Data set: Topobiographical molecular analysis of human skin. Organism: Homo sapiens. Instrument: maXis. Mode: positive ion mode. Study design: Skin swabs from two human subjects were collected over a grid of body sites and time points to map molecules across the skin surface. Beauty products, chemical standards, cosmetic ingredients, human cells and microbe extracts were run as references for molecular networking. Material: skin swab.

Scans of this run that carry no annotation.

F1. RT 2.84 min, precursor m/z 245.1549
97.101; 29
107.087; 24
125.096; 100
143.107; 39
153.090; 33
158.990; 23
171.102; 89
181.122; 26
185.052; 30
189.113; 35
211.133; 24
213.086; 23
227.126; 68
228.128; 38

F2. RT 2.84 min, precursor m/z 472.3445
110.073; 10
132.101; 14
166.085; 16
187.108; 11
199.180; 13
227.176; 30
229.119; 10
246.145; 100
247.145; 9
248.147; 11
341.216; 41
342.207; 14
359.226; 16
427.282; 10

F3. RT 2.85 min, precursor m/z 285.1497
109.034; 53
134.042; 64
152.077; 64
163.071; 53
184.072; 56
211.100; 82
224.083; 58
224.109; 64
239.129; 78
241.141; 53
249.143; 56
249.192; 56
263.103; 58
283.160; 100

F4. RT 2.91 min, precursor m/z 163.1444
89.060; 7
100.993; 7
101.096; 38
102.100; 6
103.039; 4
104.943; 4
105.033; 31
106.036; 4
107.070; 100
108.072; 7
109.076; 9
120.047; 5
128.061; 5
145.123; 7

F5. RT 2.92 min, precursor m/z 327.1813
101.096; 5
107.071; 27
108.074; 8
119.107; 5
131.049; 5
133.066; 8
136.050; 5
137.059; 25
147.048; 5
163.073; 11
163.133; 100
164.137; 10
181.050; 8
295.134; 10

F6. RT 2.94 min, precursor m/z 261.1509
97.101; 13
125.096; 34
155.068; 14
171.101; 61
173.080; 18
182.104; 20
189.113; 48
191.143; 10
209.154; 38
227.129; 100
227.162; 21
228.129; 16
245.137; 88
246.139; 12

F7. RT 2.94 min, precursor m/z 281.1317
104.045; 15
125.098; 20
143.888; 10
147.058; 13
153.089; 13
171.101; 21
189.114; 23
219.075; 22
227.126; 100
228.131; 18
237.089; 17
245.139; 97
246.141; 37
262.134; 10

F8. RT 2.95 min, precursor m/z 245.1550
97.101; 15
107.084; 9
125.097; 83
126.098; 16
135.079; 8
143.104; 8
153.089; 19
171.102; 100
172.105; 19
189.111; 35
190.115; 12
201.081; 11
209.150; 8
227.127; 76

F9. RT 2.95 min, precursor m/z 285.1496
98.061; 49
99.048; 49
105.072; 47
168.059; 78
181.092; 47
183.100; 56
196.116; 56
202.123; 47
247.083; 65
249.157; 47
252.129; 47
261.104; 55
265.175; 47
283.117; 100

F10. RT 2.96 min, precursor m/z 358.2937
86.112; 7
105.032; 24
132.104; 9
135.077; 7
163.075; 50
164.076; 7
199.180; 100
200.104; 7
200.182; 35
227.176; 92
228.173; 20
245.183; 20
248.135; 8
286.131; 11

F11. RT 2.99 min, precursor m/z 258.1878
108.082; 59
108.996; 50
121.106; 59
177.053; 57
177.167; 55
185.066; 52
194.085; 100
197.108; 55
199.135; 75
210.081; 55
217.066; 70
226.156; 61
233.067; 55
256.124; 52

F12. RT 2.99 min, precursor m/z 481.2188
137.060; 100
193.060; 7
194.071; 12
207.043; 7
253.089; 15
265.085; 7
285.111; 20
297.111; 32
315.130; 7
321.139; 11
338.149; 11
421.159; 22
433.164; 12
451.164; 8

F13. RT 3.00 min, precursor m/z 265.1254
115.054; 21
117.069; 6
128.060; 7
145.064; 17
147.045; 7
173.060; 80
174.062; 10
190.061; 37
203.069; 17
205.086; 100
206.089; 11
209.118; 10
217.086; 41
235.095; 12

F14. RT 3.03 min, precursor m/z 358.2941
105.033; 21
133.086; 20
144.071; 14
146.095; 9
155.098; 18
163.075; 91
164.078; 13
199.180; 100
200.183; 16
221.135; 9
227.177; 52
228.174; 18
245.185; 22
325.115; 9

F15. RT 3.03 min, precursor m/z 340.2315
105.034; 31
124.080; 16
133.085; 36
155.102; 26
163.074; 100
167.106; 17
177.113; 36
181.050; 12
199.126; 26
221.137; 37
243.148; 21
265.169; 14
338.109; 59
338.198; 17

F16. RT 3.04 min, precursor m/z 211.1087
105.033; 49
107.086; 38
118.042; 25
119.088; 24
133.102; 36
137.098; 53
149.060; 100
149.095; 30
150.057; 37
153.089; 42
166.070; 30
166.123; 27
173.112; 33
178.057; 24

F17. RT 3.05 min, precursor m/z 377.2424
97.101; 12
119.086; 8
125.096; 25
135.077; 12
171.100; 100
172.105; 15
179.069; 13
180.079; 9
189.112; 68
190.118; 8
211.167; 9
212.170; 8
213.176; 14
285.109; 8

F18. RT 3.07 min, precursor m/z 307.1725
123.048; 47
125.059; 47
152.089; 47
175.138; 51
181.074; 51
194.072; 55
197.053; 64
211.117; 51
230.178; 55
231.059; 49
247.092; 60
267.056; 55
289.136; 47
305.139; 100

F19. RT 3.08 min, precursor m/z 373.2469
109.102; 12
133.086; 15
135.117; 21
144.078; 7
151.111; 7
166.088; 9
175.148; 19
177.112; 15
193.159; 30
194.162; 10
209.153; 9
211.169; 100
212.173; 9
221.138; 10

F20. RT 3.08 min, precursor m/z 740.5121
107.050; 21
123.084; 14
136.076; 15
167.091; 21
221.134; 19
309.186; 19
337.111; 17
395.199; 35
397.240; 18
570.861; 15
696.556; 15
708.355; 16
723.436; 100
724.438; 31

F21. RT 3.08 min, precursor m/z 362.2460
105.034; 46
124.080; 19
133.086; 46
155.098; 24
161.116; 14
163.076; 100
164.078; 19
177.111; 62
199.126; 23
221.138; 31
243.150; 12
265.162; 16
333.145; 16
343.152; 12

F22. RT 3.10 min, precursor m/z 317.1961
105.033; 44
107.048; 46
108.052; 11
115.057; 9
119.082; 14
133.069; 11
149.059; 100
150.062; 35
187.110; 20
188.116; 14
227.126; 9
255.159; 8
261.149; 15
281.152; 9

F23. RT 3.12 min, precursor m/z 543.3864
157.133; 21
185.128; 45
228.133; 26
246.145; 74
247.146; 13
253.190; 16
298.213; 57
342.203; 17
359.228; 100
360.233; 18
412.254; 47
413.243; 30
525.339; 13
526.324; 34

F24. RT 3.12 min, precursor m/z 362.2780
105.034; 17
158.079; 11
163.076; 64
164.078; 19
212.125; 14
215.174; 13
233.188; 42
251.200; 44
280.233; 34
281.232; 12
308.220; 26
309.216; 15
326.233; 100
327.229; 24

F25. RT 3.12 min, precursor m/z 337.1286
129.053; 17
131.069; 15
133.999; 14
141.052; 17
141.078; 15
147.044; 15
198.081; 14
219.988; 14
273.081; 14
295.153; 15
305.060; 14
317.066; 16
321.169; 17
335.181; 100

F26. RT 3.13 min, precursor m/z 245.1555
121.101; 73
135.115; 41
139.075; 25
139.112; 72
145.102; 24
163.111; 61
164.119; 28
181.123; 52
183.140; 34
185.113; 25
191.104; 21
207.137; 22
209.115; 52
227.129; 100

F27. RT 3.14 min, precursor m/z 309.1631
97.001; 4
109.065; 3
153.089; 3
169.083; 3
171.100; 3
181.044; 3
198.129; 3
212.926; 3
228.065; 3
236.152; 3
273.121; 8
291.134; 100
292.135; 27
307.151; 14

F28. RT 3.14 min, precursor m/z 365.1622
168.064; 63
186.160; 57
208.097; 63
234.070; 59
248.139; 100
258.080; 61
267.085; 59
304.952; 65
322.100; 61
323.672; 57
326.234; 63
363.176; 91
363.187; 85
363.203; 87

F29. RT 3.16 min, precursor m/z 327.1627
109.032; 20
110.971; 19
127.075; 20
129.066; 19
137.061; 19
139.110; 20
147.077; 22
223.130; 29
243.155; 23
285.279; 28
295.201; 20
304.130; 22
307.192; 31
325.199; 100

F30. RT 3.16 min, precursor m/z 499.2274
95.082; 21
102.053; 22
141.019; 25
147.058; 25
149.061; 27
165.059; 25
168.084; 23
247.064; 24
337.104; 100
338.106; 43
415.150; 23
476.274; 23
496.184; 22
497.278; 26
